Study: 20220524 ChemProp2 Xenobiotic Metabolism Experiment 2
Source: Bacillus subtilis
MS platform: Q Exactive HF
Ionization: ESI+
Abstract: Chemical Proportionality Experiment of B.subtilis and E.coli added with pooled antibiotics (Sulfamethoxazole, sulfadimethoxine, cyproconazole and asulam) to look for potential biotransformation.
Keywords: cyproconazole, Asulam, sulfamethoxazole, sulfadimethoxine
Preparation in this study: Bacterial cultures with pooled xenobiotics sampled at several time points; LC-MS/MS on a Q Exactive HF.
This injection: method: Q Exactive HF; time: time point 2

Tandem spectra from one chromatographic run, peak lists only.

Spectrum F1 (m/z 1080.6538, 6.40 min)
'120.069': 4; '216.923': 7; '220.748': 15; '286.115': 11; '289.149': 10; '303.333': 5; '304.124': 4; '364.096': 4; '365.253': 17; '369.141': 12; '387.232': 6; '453.245': 8; '476.286': 4; '498.267': 8; '698.488': 14; '716.494': 9; '729.416': 6; '738.478': 30; '949.573': 4; '1044.635': 8; '1062.641': 34; '1080.652': 100

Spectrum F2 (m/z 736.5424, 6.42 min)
'57.070': 13; '74.097': 100; '224.884': 8; '224.906': 12; '495.267': 10; '544.165': 7; '607.387': 10

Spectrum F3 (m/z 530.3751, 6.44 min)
'57.071': 6; '74.097': 100; '289.097': 4; '303.337': 5; '345.161': 12; '382.671': 2; '401.224': 34; '457.284': 8

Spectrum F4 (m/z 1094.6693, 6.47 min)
'172.034': 4; '224.903': 3; '269.088': 4; '286.113': 11; '289.149': 11; '299.195': 4; '365.253': 16; '369.139': 18; '387.151': 4; '387.237': 4; '453.243': 12; '476.286': 5; '498.267': 8; '711.401': 4; '712.493': 14; '729.413': 6; '730.503': 4; '734.477': 5; '752.491': 26; '1058.644': 5; '1076.659': 26; '1094.669': 100

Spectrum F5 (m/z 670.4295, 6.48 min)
'57.071': 18; '74.097': 100; '133.101': 12; '153.191': 6; '219.785': 6; '224.890': 17; '487.013': 6

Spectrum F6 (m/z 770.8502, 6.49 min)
'90.977': 73; '158.964': 62; '197.102': 4; '226.951': 100; '303.334': 13; '362.924': 10; '433.719': 4

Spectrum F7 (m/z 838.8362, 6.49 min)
'90.977': 47; '158.964': 53; '224.885': 8; '226.951': 100; '237.039': 5; '362.926': 20; '737.068': 5

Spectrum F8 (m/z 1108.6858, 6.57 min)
'172.034': 4; '269.087': 4; '286.115': 11; '289.151': 11; '304.125': 4; '365.252': 15; '369.139': 15; '375.238': 4; '387.236': 4; '453.241': 10; '476.284': 6; '498.265': 10; '711.400': 5; '726.512': 15; '729.417': 6; '744.524': 5; '748.500': 3; '766.506': 24; '792.526': 4; '1072.657': 5; '1090.675': 28; '1108.685': 100

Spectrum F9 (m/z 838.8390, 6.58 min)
'61.900': 4; '90.977': 42; '115.077': 5; '158.964': 49; '210.876': 4; '226.951': 100; '294.939': 6; '303.343': 12; '362.925': 19; '721.107': 6

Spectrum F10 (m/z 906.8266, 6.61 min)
'79.886': 6; '89.911': 6; '90.977': 42; '158.964': 57; '218.921': 14; '218.948': 42; '226.951': 100; '228.797': 6; '236.799': 5; '362.926': 19; '430.912': 7

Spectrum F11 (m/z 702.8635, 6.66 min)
'82.050': 3; '90.977': 78; '158.964': 68; '218.250': 28; '226.951': 100; '303.314': 5; '362.926': 6; '409.130': 3

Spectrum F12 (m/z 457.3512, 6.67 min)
'80.879': 6; '184.889': 24; '224.894': 18; '252.875': 9; '252.971': 6; '457.351': 100

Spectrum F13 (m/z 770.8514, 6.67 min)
'89.022': 3; '90.977': 60; '142.067': 3; '158.964': 56; '224.883': 6; '226.951': 100; '279.804': 3; '303.324': 3; '362.923': 8

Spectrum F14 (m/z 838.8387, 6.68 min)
'75.089': 4; '90.977': 45; '158.964': 54; '219.090': 19; '219.117': 12; '226.926': 7; '226.951': 100; '294.936': 5; '362.928': 17; '383.797': 4; '430.911': 10; '723.981': 4

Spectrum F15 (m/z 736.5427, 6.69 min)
'57.070': 15; '74.097': 100; '76.951': 3; '79.069': 3; '88.955': 3; '93.014': 3; '125.163': 3; '173.925': 3; '221.180': 7; '221.205': 8; '226.952': 3; '383.141': 4; '495.261': 11; '551.327': 7; '607.390': 6

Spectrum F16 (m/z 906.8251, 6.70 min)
'90.977': 47; '144.100': 4; '158.964': 51; '161.871': 5; '219.774': 23; '219.800': 9; '226.951': 100; '303.323': 5; '362.924': 19; '430.913': 7; '885.386': 5

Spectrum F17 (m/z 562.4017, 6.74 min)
'57.070': 12; '74.097': 100; '105.993': 2; '170.959': 2; '181.863': 2; '218.031': 5; '218.057': 17; '265.060': 3; '377.187': 5; '433.253': 3; '447.695': 2; '562.396': 5

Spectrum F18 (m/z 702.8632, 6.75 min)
'89.060': 3; '90.977': 68; '154.174': 2; '158.964': 63; '226.951': 100; '265.194': 3; '294.938': 3; '303.323': 4; '307.147': 2; '362.925': 6; '388.764': 2; '624.299': 2

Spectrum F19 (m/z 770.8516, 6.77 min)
'74.097': 3; '90.977': 63; '104.107': 3; '111.946': 3; '148.864': 3; '158.964': 57; '226.951': 100; '274.211': 3; '294.935': 3; '303.318': 7; '303.353': 3; '342.122': 2; '362.925': 11

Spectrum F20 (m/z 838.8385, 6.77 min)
'90.977': 47; '158.964': 62; '164.012': 3; '224.892': 11; '226.951': 100; '362.925': 17; '526.677': 3; '620.894': 4

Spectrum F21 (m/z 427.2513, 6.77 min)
'81.071': 10; '96.922': 12; '158.058': 6; '163.003': 6; '197.011': 27; '198.990': 17; '213.007': 45; '214.986': 68; '229.001': 100; '230.980': 8; '232.996': 33; '237.279': 6; '247.011': 34; '248.991': 8; '265.074': 26; '279.091': 11; '281.069': 20; '295.084': 6; '297.064': 9; '303.322': 15; '380.793': 6; '427.249': 53

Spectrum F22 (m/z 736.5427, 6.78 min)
'57.071': 13; '74.097': 100; '76.005': 3; '219.099': 26; '228.286': 3; '336.996': 3; '383.139': 5; '395.660': 3; '413.793': 3; '439.201': 5; '495.264': 8; '551.324': 6; '607.386': 4; '699.440': 3

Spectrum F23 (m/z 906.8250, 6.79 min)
'83.014': 4; '90.977': 42; '158.964': 53; '216.943': 4; '219.789': 26; '226.926': 8; '226.951': 100; '244.793': 4; '294.938': 7; '332.680': 6; '362.926': 20; '405.305': 5; '430.911': 9; '472.838': 5; '506.331': 4

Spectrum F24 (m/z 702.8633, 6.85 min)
'89.060': 2; '90.977': 63; '158.964': 56; '226.951': 100; '294.937': 3; '362.926': 5; '421.135': 2

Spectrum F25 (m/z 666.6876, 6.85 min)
'57.071': 4; '74.097': 15; '85.051': 4; '90.977': 21; '112.937': 5; '158.964': 6; '185.171': 4; '224.871': 5; '224.892': 9; '226.951': 9; '309.325': 24; '310.070': 5; '310.310': 100; '310.348': 7; '326.653': 4; '327.338': 22; '593.595': 11; '594.133': 5

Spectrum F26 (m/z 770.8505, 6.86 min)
'90.977': 67; '128.080': 3; '158.964': 61; '220.743': 13; '226.951': 100; '362.925': 8; '579.096': 2; '606.129': 3

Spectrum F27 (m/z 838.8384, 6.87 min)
'75.932': 3; '90.977': 48; '158.964': 42; '224.884': 6; '226.951': 100; '294.937': 5; '303.333': 4; '338.094': 3; '362.928': 18

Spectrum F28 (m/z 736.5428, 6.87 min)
'57.070': 16; '74.097': 100; '160.185': 3; '219.090': 23; '303.306': 3; '303.341': 6; '380.457': 3; '383.139': 8; '439.203': 6; '495.263': 10; '551.331': 4; '607.386': 5

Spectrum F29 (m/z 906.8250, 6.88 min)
'89.108': 3; '90.977': 40; '158.964': 41; '173.201': 3; '224.880': 9; '226.951': 100; '294.936': 4; '362.926': 13; '430.913': 4; '465.041': 4; '894.967': 3

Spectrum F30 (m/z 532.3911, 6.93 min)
'57.071': 11; '74.097': 100; '233.187': 5; '244.271': 5; '248.944': 4; '453.445': 5; '532.386': 27
